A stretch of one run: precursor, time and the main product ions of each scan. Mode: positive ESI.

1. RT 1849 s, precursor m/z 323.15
40-100%	123.05, 160.55, 210.98, 214.92, 224.06, 228.12, 241.35, 245.61, 254.60, 257.23, 261.95, 278.64, 284.09, 291.63, 291.98, 314.75, 320.05, 323.15

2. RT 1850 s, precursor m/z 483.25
40-100%	119.08, 184.08, 415.23, 416.22, 439.79
10-40%	111.04, 120.09, 235.10, 246.99, 261.91, 300.98, 356.18, 372.27, 415.21, 418.21, 445.48, 448.08, 463.19

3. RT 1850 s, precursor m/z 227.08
40-100%	212.15
10-40%	135.08, 145.68, 160.99, 166.96, 184.97, 191.94, 193.94, 194.12, 194.44, 195.16, 204.14, 205.46, 211.15, 214.67, 222.16, 225.05, 225.14

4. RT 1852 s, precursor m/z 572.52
40-100%	117.07, 225.07, 264.27, 282.27, 326.25, 338.09, 342.48, 411.25, 423.15, 437.19, 478.26, 519.80, 542.23, 543.00, 554.49, 554.55, 555.50, 572.52

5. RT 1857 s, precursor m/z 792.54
40-100%	184.07, 184.10, 788.62, 790.52, 790.61
10-40%	57.20, 111.11, 115.62, 184.56, 185.08, 281.25, 584.76, 650.33, 651.83, 652.52, 696.25, 789.55, 789.62

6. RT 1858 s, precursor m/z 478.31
40-100%	337.27
10-40%	133.18, 137.13, 138.13, 150.16, 163.14, 179.10, 254.98, 287.12, 306.28, 321.62, 350.12, 408.78, 409.11, 410.56, 420.18, 446.17, 447.61

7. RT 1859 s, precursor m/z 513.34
40-100%	104.11, 215.09, 241.53, 270.97, 291.66, 399.61, 457.23, 458.24, 478.30, 513.34, 513.37
10-40%	137.14, 171.51, 251.11, 312.26, 389.84, 399.77, 475.92

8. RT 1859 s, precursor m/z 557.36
40-100%	111.10, 126.02, 313.71, 315.15, 409.22, 481.29, 557.13, 557.37
10-40%	108.09, 133.10, 136.93, 171.07, 262.13, 309.91, 337.25, 376.04, 455.22, 515.77

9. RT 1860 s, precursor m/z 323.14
40-100%	302.41, 323.15
10-40%	109.09, 157.55, 173.71, 185.93, 228.98, 233.04, 234.40, 275.65, 285.27, 295.64, 301.61, 304.12, 306.02, 309.60, 321.14, 321.18

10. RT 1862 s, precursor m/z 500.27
40-100%	361.27, 500.27
10-40%	58.85, 59.61, 120.97, 159.12, 185.01, 216.06, 287.24, 313.27, 424.78, 431.79, 457.24, 464.33, 469.39, 470.29, 478.79, 500.34

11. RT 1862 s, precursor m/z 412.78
40-100%	321.21, 339.22, 371.26, 371.76, 412.78
10-40%	119.09, 136.94, 180.96, 216.14, 258.05, 264.12, 328.63, 338.21, 347.23, 350.92, 367.23, 380.76, 400.78

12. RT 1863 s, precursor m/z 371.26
40-100%	121.10, 160.51, 174.62, 261.65, 281.12, 301.61, 330.22, 342.20, 347.12, 357.55, 360.24, 368.38, 369.35, 371.26
10-40%	154.95, 198.97, 235.23, 276.15

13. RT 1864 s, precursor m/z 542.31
40-100%	542.32
10-40%	45.92, 146.98, 184.08, 274.07, 296.27, 341.89, 385.27, 398.77, 405.06, 413.28, 418.69, 465.22, 489.46, 489.99, 498.50, 507.52, 519.15

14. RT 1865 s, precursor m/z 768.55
40-100%	74.59, 184.07, 195.91, 205.08, 283.18, 321.59, 339.29, 376.07, 624.49, 624.53, 626.53, 627.54, 640.99, 649.10, 695.03, 766.54, 766.86, 768.55

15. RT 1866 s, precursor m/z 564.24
40-100%	184.08, 473.20
10-40%	125.01, 155.50, 169.53, 179.96, 225.94, 286.60, 367.20, 380.62, 396.61, 459.03, 478.25, 517.24, 530.75, 540.73, 564.24, 564.32

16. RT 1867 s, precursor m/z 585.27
40-100%	299.14
10-40%	148.01, 191.98, 225.11, 244.99, 247.83, 271.15, 271.17, 315.11, 338.27, 375.99, 413.03, 428.29, 450.52, 478.28, 479.20, 487.93, 585.30

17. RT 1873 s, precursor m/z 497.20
40-100%	136.93, 184.07, 361.27, 457.23, 476.33, 495.32, 497.19
10-40%	103.01, 213.00, 337.26, 341.62, 390.87, 443.07, 447.57, 453.25, 481.91, 490.77, 494.31

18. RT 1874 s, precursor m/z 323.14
40-100%	323.14
10-40%	85.61, 98.07, 104.10, 133.97, 159.55, 161.52, 175.18, 181.02, 186.01, 213.01, 279.64, 302.09, 304.65, 305.74, 308.63, 321.25, 323.22

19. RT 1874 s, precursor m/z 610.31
40-100%	146.99, 337.27, 503.18, 542.32, 543.32, 564.24
10-40%	131.12, 174.94, 184.07, 265.65, 279.65, 280.08, 331.62, 487.23, 546.25, 554.32, 587.86, 608.24

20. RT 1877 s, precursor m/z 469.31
40-100%	469.32
10-40%	138.53, 166.55, 171.07, 172.63, 184.08, 228.98, 244.08, 279.65, 284.61, 304.65, 305.15, 371.28, 392.05, 399.75, 445.92, 462.91, 469.24

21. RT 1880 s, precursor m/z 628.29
40-100%	104.11, 343.19, 479.20, 558.29, 582.28, 628.29
10-40%	104.12, 240.03, 240.10, 282.04, 322.04, 395.44, 458.85, 464.18, 497.20, 543.27, 551.33, 583.28

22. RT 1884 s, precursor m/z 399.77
40-100%	112.87, 139.03, 163.01, 172.96, 184.07, 250.11, 258.64, 283.26, 290.17, 312.20, 321.21, 339.22, 353.57, 371.25, 375.62, 377.76, 378.25, 378.74

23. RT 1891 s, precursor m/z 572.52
40-100%	264.27, 509.21, 554.52, 572.52
10-40%	96.08, 104.11, 125.01, 162.05, 167.99, 185.07, 207.09, 254.28, 366.90, 389.31, 457.20, 510.20, 537.28, 569.37

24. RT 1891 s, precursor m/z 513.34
40-100%	259.11, 421.82, 513.34
10-40%	142.94, 265.26, 291.65, 363.08, 419.79, 428.82, 434.24, 456.47, 459.89, 461.36, 473.65, 492.46, 493.47, 505.86, 507.69

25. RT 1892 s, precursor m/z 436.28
40-100%	132.79, 155.00, 248.12, 252.63, 261.16, 273.38, 282.63, 303.61, 313.18, 321.20, 323.25, 339.22, 349.06, 361.59, 372.27, 380.25, 390.08, 436.27

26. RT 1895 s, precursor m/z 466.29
40-100%	163.50, 207.29, 214.44, 259.12, 278.91, 303.65, 304.15, 325.27, 326.28, 382.25, 390.20, 421.25
10-40%	83.77, 95.09, 135.12, 261.12, 367.20, 388.57

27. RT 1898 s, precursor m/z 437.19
40-100%	303.64, 339.21, 400.79, 437.19
10-40%	71.25, 98.00, 104.11, 184.09, 237.18, 304.16, 332.12, 344.13, 390.75, 401.78, 402.63, 414.27, 416.25, 426.74

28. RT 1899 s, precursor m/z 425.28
40-100%	425.29
10-40%	116.04, 165.09, 215.09, 216.09, 218.11, 231.60, 238.46, 269.94, 274.18, 294.60, 319.08, 345.21, 351.87, 397.55, 398.61, 414.79, 415.78

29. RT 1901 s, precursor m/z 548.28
40-100%	505.24, 548.27
10-40%	49.29, 131.09, 184.07, 222.08, 235.10, 340.61, 408.27, 470.81, 478.81, 498.70, 501.13, 507.26, 509.07, 520.33, 527.29, 546.26

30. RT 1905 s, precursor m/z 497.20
40-100%	113.06, 149.12, 162.95, 195.00, 195.04, 224.10, 228.98, 264.00, 291.62, 337.28, 362.27, 372.54, 374.24, 377.27, 429.72, 432.77, 446.10, 457.23

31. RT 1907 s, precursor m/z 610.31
40-100%	542.32, 543.32
10-40%	104.12, 105.11, 158.09, 159.07, 166.36, 278.96, 323.17, 370.34, 373.34, 471.01, 502.31, 507.56, 568.34, 580.81, 608.38, 610.32

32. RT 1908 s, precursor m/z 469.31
40-100%	259.11, 279.66, 291.64, 304.15, 469.32
10-40%	138.53, 154.95, 185.05, 202.98, 268.35, 362.93, 403.79, 419.25, 421.14, 426.25, 427.04, 432.18, 441.96

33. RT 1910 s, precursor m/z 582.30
40-100%	59.95, 73.24, 104.11, 159.17, 180.96, 207.48, 271.15, 273.02, 299.14, 343.19, 409.74, 498.26, 520.27, 530.79, 532.79, 549.30, 557.24, 562.30

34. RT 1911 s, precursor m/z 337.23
40-100%	279.65, 291.65, 337.23
10-40%	116.03, 130.00, 148.53, 157.54, 184.08, 240.03, 240.14, 267.91, 285.67, 292.65, 293.25, 303.18, 314.25, 323.04, 335.20

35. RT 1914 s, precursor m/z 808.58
40-100%	104.10, 105.89, 146.98, 184.07, 264.28, 323.62, 433.64, 504.35, 603.53, 605.56, 625.53, 626.53, 627.54, 805.58, 806.57, 808.60
10-40%	187.15, 269.94

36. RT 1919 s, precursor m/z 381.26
40-100%	381.26
10-40%	180.96, 184.95, 222.14, 237.60, 284.98, 327.65, 328.61, 330.41, 335.61, 337.26, 345.75, 346.12, 348.61, 356.88, 361.13, 371.26, 380.92

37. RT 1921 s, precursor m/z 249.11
40-100%	154.02, 158.93, 177.97, 180.95, 202.45, 203.64, 204.15, 212.14, 212.65, 215.12, 232.93, 249.11
10-40%	57.98, 150.98, 166.95, 173.94, 221.15, 229.54

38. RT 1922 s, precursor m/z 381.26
40-100%	184.07, 184.62, 326.37, 336.11, 338.45, 348.56, 348.74, 355.17, 358.62, 358.62, 361.60, 371.62, 381.26
10-40%	171.07, 312.62, 321.61, 338.15, 379.20

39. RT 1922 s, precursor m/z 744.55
40-100%	184.08, 602.51, 603.53, 744.56
10-40%	92.06, 94.55, 111.12, 119.12, 121.10, 145.10, 163.15, 184.10, 185.08, 350.60, 505.24, 601.52, 700.37, 734.74

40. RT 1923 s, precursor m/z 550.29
40-100%	142.94, 184.08, 195.00, 232.11, 277.18, 325.61, 409.29, 412.25, 413.30, 421.17, 452.72, 493.00, 503.18, 506.83, 517.34, 547.24, 548.30, 550.29

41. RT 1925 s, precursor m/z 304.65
40-100%	304.65
10-40%	125.00, 136.93, 138.53, 139.03, 157.54, 166.07, 178.12, 182.02, 184.07, 240.10, 256.65, 261.13, 267.15, 276.64, 284.67, 291.64, 304.30

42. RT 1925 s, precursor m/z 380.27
40-100%	166.34, 270.08, 281.86, 288.11, 310.06, 310.90, 319.59, 329.72, 341.87, 347.11, 347.84, 349.60, 358.62, 372.27, 375.87, 377.76, 378.26, 380.21

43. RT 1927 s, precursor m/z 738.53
40-100%	597.47, 601.51, 738.55
10-40%	79.31, 121.11, 184.07, 265.25, 288.82, 361.29, 406.92, 497.32, 573.49, 605.23, 618.49, 634.26, 679.81, 735.58, 738.66

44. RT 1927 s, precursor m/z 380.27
40-100%	97.67, 111.56, 133.11, 135.11, 150.54, 179.00, 254.63, 310.21, 319.60, 320.11, 323.62, 330.94, 344.63, 348.43, 358.63, 369.71, 378.22, 380.28

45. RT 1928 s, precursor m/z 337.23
40-100%	337.23
10-40%	140.15, 149.04, 272.90, 287.06, 291.41, 292.16, 292.90, 294.93, 295.64, 295.90, 315.77, 315.88, 316.26, 316.67, 320.16, 321.85, 337.18

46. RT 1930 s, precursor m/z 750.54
40-100%	184.08, 750.55
10-40%	94.97, 209.13, 234.17, 281.20, 325.28, 360.26, 361.27, 388.25, 390.28, 411.30, 527.41, 605.57, 607.52, 609.51, 676.25, 750.44

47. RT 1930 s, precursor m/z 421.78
40-100%	69.87, 91.06, 129.52, 185.02, 238.00, 241.57, 264.26, 339.22, 340.23, 341.18, 343.25, 359.27, 364.56, 368.21, 379.25, 388.27, 399.77, 408.57

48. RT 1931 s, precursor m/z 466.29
40-100%	50.38, 271.03, 325.28, 331.54, 372.01, 378.29, 400.26, 407.70, 412.79, 413.79, 417.83, 420.27, 423.24, 439.85, 440.59, 440.73, 464.27, 466.29

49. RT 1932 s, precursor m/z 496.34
40-100%	184.08, 411.86, 496.61
10-40%	111.74, 125.02, 159.31, 183.38, 336.11, 343.19, 371.26, 436.23, 452.36, 461.00, 468.26, 486.75, 493.40, 496.25, 496.34

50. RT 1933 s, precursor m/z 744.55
40-100%	151.03, 184.07, 599.51, 601.52, 604.54, 605.55, 741.53
10-40%	100.41, 121.10, 135.12, 159.11, 237.26, 319.13, 413.21, 517.70, 573.23, 603.53, 744.55

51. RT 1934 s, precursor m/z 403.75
40-100%	160.54, 162.50, 187.08, 243.14, 284.27, 290.60, 299.39, 319.16, 321.23, 331.23, 353.60, 361.47, 378.84, 382.38, 382.55, 384.78, 394.75, 403.75

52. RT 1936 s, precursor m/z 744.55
40-100%	97.11, 135.12, 165.16, 184.07, 601.52, 602.52, 603.53, 604.53, 605.54, 741.54, 744.54
10-40%	121.10, 204.08, 265.25, 339.30, 672.28, 725.54, 743.05

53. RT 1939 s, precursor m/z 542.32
40-100%	184.08, 264.27, 399.77, 412.78, 475.57, 520.71, 542.31
10-40%	105.08, 183.88, 281.47, 331.20, 422.77, 478.10, 483.25, 498.48, 507.51, 519.01, 542.51

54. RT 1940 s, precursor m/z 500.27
40-100%	84.20, 138.53, 164.00, 173.02, 245.95, 269.07, 329.87, 362.28, 372.27, 395.25, 412.81, 416.99, 449.20, 452.54, 460.27, 500.26
10-40%	361.28, 361.33

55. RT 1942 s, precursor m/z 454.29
40-100%	313.28
10-40%	62.47, 135.12, 175.14, 184.07, 259.22, 264.64, 302.81, 311.26, 371.27, 394.72, 394.76, 397.79, 403.93, 411.29, 413.24, 420.27, 442.50

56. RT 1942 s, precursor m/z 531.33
40-100%	105.11, 184.07, 342.30, 358.23, 377.76, 389.30, 391.22, 403.74, 467.29, 471.25, 472.47, 488.76, 490.52, 503.72, 513.72, 522.29, 529.32, 531.28

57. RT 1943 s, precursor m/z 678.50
40-100%	128.27, 184.07, 188.10, 196.18, 415.83, 624.58, 675.42, 678.51
10-40%	147.23, 203.98, 318.58, 381.43, 485.27, 594.17, 596.22, 620.04, 661.51, 667.83

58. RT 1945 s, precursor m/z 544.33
40-100%	161.99, 184.07, 386.62, 393.77, 480.20, 499.26, 505.97, 542.32, 544.33
10-40%	48.84, 104.11, 125.00, 281.11, 286.92, 421.78, 437.29, 501.43, 510.01

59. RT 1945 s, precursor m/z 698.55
40-100%	184.08
10-40%	125.01, 185.09, 186.09, 197.04, 359.21, 359.25, 503.79, 506.36, 514.44, 628.70, 633.64, 636.20
0-10%	126.78, 264.26, 597.29, 665.78, 670.31

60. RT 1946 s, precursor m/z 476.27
40-100%	337.27, 476.27
10-40%	71.54, 95.09, 120.96, 164.01, 263.24, 275.19, 276.93, 277.94, 299.20, 313.28, 314.64, 337.72, 392.27, 418.25, 424.61, 465.72

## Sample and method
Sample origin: Mus musculus
Instrument: maXis
Sample: material: intestine
Project: Autism MIA mouse model 20140808
Accession: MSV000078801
